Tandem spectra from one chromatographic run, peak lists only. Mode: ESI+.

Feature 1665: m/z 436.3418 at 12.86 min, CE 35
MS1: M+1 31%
Product m/z | Height
391.974 | 254
390.961 | 999

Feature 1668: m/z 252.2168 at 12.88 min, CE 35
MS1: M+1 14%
Product m/z | Height
208.171 | 105
207.042 | 999

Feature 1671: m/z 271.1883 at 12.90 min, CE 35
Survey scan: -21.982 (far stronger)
Product m/z | Height
254.074 | 52
253.163 | 337
250.801 | 49
247.793 | 46
247.061 | 48
242.204 | 43
230.883 | 999
229.853 | 428
228.987 | 267
227.196 | 46
225.894 | 62
224.941 | 130
183.173 | 30
177.127 | 56
126.923 | 105
85.036 | 68

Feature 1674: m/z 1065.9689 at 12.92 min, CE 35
Product m/z | Height
1048.590 | 999
1047.794 | 637
1021.484 | 380
1020.044 | 130
950.709 | 405
930.655 | 697
492.213 | 223

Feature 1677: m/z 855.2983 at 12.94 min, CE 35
Product m/z | Height
809.646 | 271
808.740 | 488
807.236 | 345
801.576 | 519
747.318 | 563
719.687 | 626
665.585 | 999
463.690 | 471
352.061 | 489

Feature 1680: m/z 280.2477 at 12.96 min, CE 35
Product m/z | Height
263.088 | 134
262.057 | 175
260.979 | 56
249.180 | 54
239.992 | 100
239.051 | 58
237.972 | 74
237.263 | 30
235.016 | 113
234.163 | 60
233.002 | 32
205.962 | 131
204.904 | 999
180.178 | 113
166.960 | 114
150.000 | 45
149.046 | 325
145.116 | 37

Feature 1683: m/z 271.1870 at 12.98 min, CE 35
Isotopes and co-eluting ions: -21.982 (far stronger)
Product m/z | Height
259.913 | 30
255.298 | 49
254.282 | 59
253.144 | 283
234.977 | 31
231.014 | 999
229.966 | 437
228.996 | 249
225.005 | 83
210.916 | 37
127.017 | 137
85.116 | 53

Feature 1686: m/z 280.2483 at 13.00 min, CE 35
Product m/z | Height
265.006 | 40
263.023 | 141
262.109 | 205
261.020 | 58
249.086 | 66
240.040 | 147
239.091 | 94
237.970 | 103
235.075 | 119
233.929 | 31
233.027 | 38
205.954 | 148
204.825 | 999
201.219 | 31
180.008 | 138
166.991 | 96
162.923 | 55
149.007 | 368
147.067 | 39

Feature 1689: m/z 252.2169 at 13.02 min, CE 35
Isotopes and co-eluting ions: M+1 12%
Product m/z | Height
208.065 | 116
207.035 | 999

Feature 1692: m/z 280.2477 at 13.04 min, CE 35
Product m/z | Height
265.037 | 34
263.105 | 109
262.189 | 214
261.145 | 89
249.158 | 53
240.109 | 119
238.930 | 87
237.853 | 105
235.002 | 115
233.975 | 44
205.955 | 109
204.898 | 999
180.190 | 87
167.045 | 152
163.049 | 52
150.107 | 31
149.008 | 354

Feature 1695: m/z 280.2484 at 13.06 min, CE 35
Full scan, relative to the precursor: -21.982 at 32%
Product m/z | Height
263.090 | 99
262.090 | 172
261.023 | 75
249.204 | 55
240.130 | 100
238.917 | 80
237.927 | 97
235.035 | 92
234.137 | 39
233.017 | 48
205.857 | 108
204.881 | 999
180.064 | 127
166.877 | 134
162.908 | 70
149.025 | 332
147.076 | 32
145.043 | 42

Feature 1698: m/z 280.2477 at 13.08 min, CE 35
Product m/z | Height
263.007 | 148
262.059 | 194
261.062 | 51
249.033 | 64
240.028 | 102
238.975 | 108
237.861 | 70
235.078 | 91
234.211 | 35
233.003 | 36
223.017 | 34
205.963 | 116
204.833 | 999
180.138 | 108
167.009 | 167
163.077 | 69
149.006 | 356
147.051 | 45

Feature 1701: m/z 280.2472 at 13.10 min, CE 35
Product m/z | Height
262.993 | 103
262.048 | 207
260.941 | 47
249.086 | 40
240.169 | 131
238.967 | 83
237.970 | 96
237.174 | 30
235.065 | 142
233.064 | 49
205.944 | 118
204.828 | 999
180.044 | 117
167.030 | 107
162.893 | 37
148.990 | 297
147.097 | 45

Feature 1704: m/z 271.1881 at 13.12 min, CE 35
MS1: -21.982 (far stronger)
Product m/z | Height
255.232 | 31
253.119 | 246
252.267 | 91
247.217 | 54
242.092 | 46
231.003 | 999
229.913 | 480
228.912 | 322
226.195 | 47
224.985 | 105
223.923 | 43
126.973 | 41
85.068 | 44

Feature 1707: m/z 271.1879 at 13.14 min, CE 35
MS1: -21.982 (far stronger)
Product m/z | Height
255.218 | 57
253.984 | 86
253.041 | 253
252.060 | 84
248.281 | 70
242.945 | 40
235.161 | 42
230.880 | 999
229.888 | 545
228.953 | 320
228.164 | 46
227.130 | 46
226.098 | 38
225.024 | 131
211.094 | 43
127.130 | 37
85.053 | 41

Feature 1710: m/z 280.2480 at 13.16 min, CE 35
Product m/z | Height
263.114 | 120
262.125 | 211
261.028 | 103
249.138 | 46
240.136 | 112
239.041 | 82
237.882 | 102
235.031 | 92
233.193 | 42
205.980 | 146
204.918 | 999
180.063 | 118
166.905 | 121
162.895 | 41
149.035 | 321
145.019 | 35

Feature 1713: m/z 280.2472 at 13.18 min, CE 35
Product m/z | Height
262.997 | 172
262.013 | 216
260.917 | 63
248.908 | 56
240.120 | 128
238.961 | 74
237.729 | 117
235.012 | 89
234.224 | 55
233.158 | 63
205.904 | 124
204.885 | 999
201.114 | 32
179.990 | 124
166.891 | 125
162.870 | 71
149.972 | 42
149.079 | 401
147.178 | 34

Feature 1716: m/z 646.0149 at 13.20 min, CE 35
Product m/z | Height
628.951 | 107
627.485 | 541
621.294 | 182
604.403 | 415
600.061 | 681
599.230 | 87
598.513 | 648
588.578 | 114
560.686 | 595
553.809 | 395
549.829 | 440
510.990 | 999
498.712 | 143
432.510 | 188
288.794 | 124

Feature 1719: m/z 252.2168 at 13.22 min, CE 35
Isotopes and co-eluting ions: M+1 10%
Product m/z | Height
208.057 | 111
207.021 | 999

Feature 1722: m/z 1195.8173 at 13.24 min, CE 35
Product m/z | Height
1177.324 | 999
1158.329 | 395
1155.340 | 366
1149.635 | 199
1130.325 | 712
1081.125 | 643

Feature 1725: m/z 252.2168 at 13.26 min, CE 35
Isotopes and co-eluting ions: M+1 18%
Product m/z | Height
235.171 | 36
208.128 | 102
207.059 | 999

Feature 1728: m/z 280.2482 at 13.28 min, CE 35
Product m/z | Height
263.119 | 129
262.094 | 219
261.020 | 91
249.012 | 44
240.090 | 105
238.905 | 88
237.961 | 84
235.036 | 120
234.260 | 63
233.023 | 33
205.945 | 149
204.833 | 999
180.067 | 106
167.016 | 124
163.024 | 61
150.085 | 41
148.989 | 384
147.159 | 36

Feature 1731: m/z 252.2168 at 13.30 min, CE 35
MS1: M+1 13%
Product m/z | Height
208.092 | 104
207.071 | 999

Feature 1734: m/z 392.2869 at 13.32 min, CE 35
Product m/z | Height
280.023 | 62
278.960 | 339
166.944 | 236
150.092 | 104
149.005 | 999

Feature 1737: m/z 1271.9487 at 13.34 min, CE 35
Product m/z | Height
1178.064 | 999

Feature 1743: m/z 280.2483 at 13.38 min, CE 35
Product m/z | Height
262.989 | 107
262.126 | 204
261.223 | 75
249.096 | 32
240.191 | 130
238.980 | 88
237.749 | 76
235.009 | 117
234.112 | 40
205.916 | 102
204.902 | 999
180.113 | 115
166.993 | 115
162.894 | 38
149.061 | 334

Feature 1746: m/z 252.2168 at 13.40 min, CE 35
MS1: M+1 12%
Product m/z | Height
235.001 | 36
208.077 | 121
207.105 | 999

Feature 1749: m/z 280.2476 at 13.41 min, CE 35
Product m/z | Height
263.071 | 109
262.033 | 201
261.028 | 72
248.914 | 62
239.947 | 134
238.959 | 94
237.817 | 86
235.035 | 124
234.118 | 52
205.936 | 105
204.835 | 999
180.126 | 92
167.041 | 119
162.899 | 57
148.971 | 348
145.068 | 34

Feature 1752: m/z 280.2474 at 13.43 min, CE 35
Product m/z | Height
263.118 | 106
262.061 | 159
260.968 | 63
249.183 | 42
240.072 | 119
239.004 | 97
237.973 | 62
235.014 | 89
234.001 | 56
232.893 | 36
205.922 | 129
204.861 | 999
180.141 | 88
166.921 | 111
162.976 | 37
148.989 | 298

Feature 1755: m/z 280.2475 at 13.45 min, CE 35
Product m/z | Height
265.116 | 35
262.979 | 136
262.128 | 149
261.135 | 101
248.928 | 65
240.041 | 141
238.886 | 71
237.889 | 100
235.079 | 124
234.107 | 70
233.077 | 34
205.925 | 141
204.900 | 999
180.060 | 146
167.003 | 114
163.010 | 51
150.097 | 32
149.034 | 330
147.125 | 39
130.165 | 56

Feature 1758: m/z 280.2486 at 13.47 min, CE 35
Product m/z | Height
263.082 | 88
262.183 | 213
261.037 | 110
249.026 | 53
240.071 | 125
238.932 | 94
237.856 | 77
235.094 | 93
234.231 | 62
205.926 | 114
204.874 | 999
201.179 | 34
180.034 | 94
167.049 | 129
162.949 | 47
149.073 | 347

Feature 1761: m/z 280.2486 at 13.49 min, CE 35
Product m/z | Height
265.131 | 35
263.006 | 78
262.073 | 190
260.901 | 67
249.106 | 41
240.042 | 145
238.896 | 97
237.730 | 126
235.020 | 86
234.222 | 61
232.983 | 71
205.986 | 129
204.873 | 999
201.126 | 43
180.055 | 96
166.969 | 141
162.999 | 55
150.069 | 32
149.096 | 287
147.143 | 32

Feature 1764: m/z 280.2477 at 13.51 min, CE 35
Product m/z | Height
262.996 | 131
262.066 | 259
260.949 | 53
249.128 | 61
240.059 | 133
238.926 | 114
237.762 | 113
234.996 | 128
234.236 | 62
233.145 | 43
206.008 | 142
204.840 | 999
180.057 | 115
167.006 | 147
163.177 | 57
150.130 | 35
149.075 | 328
147.070 | 31
144.950 | 37

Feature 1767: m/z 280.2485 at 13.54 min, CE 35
Product m/z | Height
263.108 | 117
262.195 | 180
261.212 | 61
249.262 | 64
240.057 | 159
239.030 | 76
237.955 | 97
234.963 | 105
234.052 | 40
205.986 | 160
204.875 | 999
180.101 | 91
166.985 | 103
162.965 | 94
149.922 | 35
149.139 | 396
145.041 | 38
130.124 | 43

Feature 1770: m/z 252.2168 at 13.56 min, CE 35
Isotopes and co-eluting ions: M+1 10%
Product m/z | Height
208.044 | 90
207.081 | 999

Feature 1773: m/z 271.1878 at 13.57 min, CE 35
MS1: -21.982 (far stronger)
Product m/z | Height
254.198 | 57
253.185 | 319
252.157 | 68
248.775 | 99
247.875 | 59
246.800 | 53
242.148 | 32
235.105 | 46
230.978 | 999
229.878 | 615
228.956 | 233
227.197 | 41
225.065 | 135
224.019 | 31
215.025 | 39
127.035 | 147
85.053 | 50

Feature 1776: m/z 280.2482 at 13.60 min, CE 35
Product m/z | Height
263.051 | 115
262.117 | 173
260.925 | 76
248.887 | 59
240.147 | 159
238.945 | 80
237.981 | 63
237.155 | 35
234.934 | 135
234.003 | 49
205.917 | 157
204.888 | 999
180.111 | 116
167.021 | 125
162.938 | 44
149.105 | 327
130.135 | 35

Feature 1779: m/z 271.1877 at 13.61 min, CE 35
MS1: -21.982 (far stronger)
Product m/z | Height
253.974 | 74
253.072 | 211
252.300 | 55
248.814 | 84
247.905 | 46
243.169 | 34
230.887 | 999
229.990 | 440
229.087 | 264
224.934 | 115
127.073 | 82

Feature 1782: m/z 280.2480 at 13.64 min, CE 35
Product m/z | Height
263.141 | 91
262.058 | 194
260.909 | 50
249.173 | 47
239.989 | 141
238.915 | 71
237.903 | 98
234.976 | 113
234.003 | 43
205.955 | 145
204.886 | 999
180.110 | 95
167.000 | 88
162.895 | 59
149.124 | 318
147.117 | 40
130.150 | 58

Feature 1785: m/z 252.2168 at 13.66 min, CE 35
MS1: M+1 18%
Product m/z | Height
208.113 | 143
207.017 | 999

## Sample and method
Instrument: LTQ-FT (Thermo Fisher Scientific)
Sample: blank injection
Title: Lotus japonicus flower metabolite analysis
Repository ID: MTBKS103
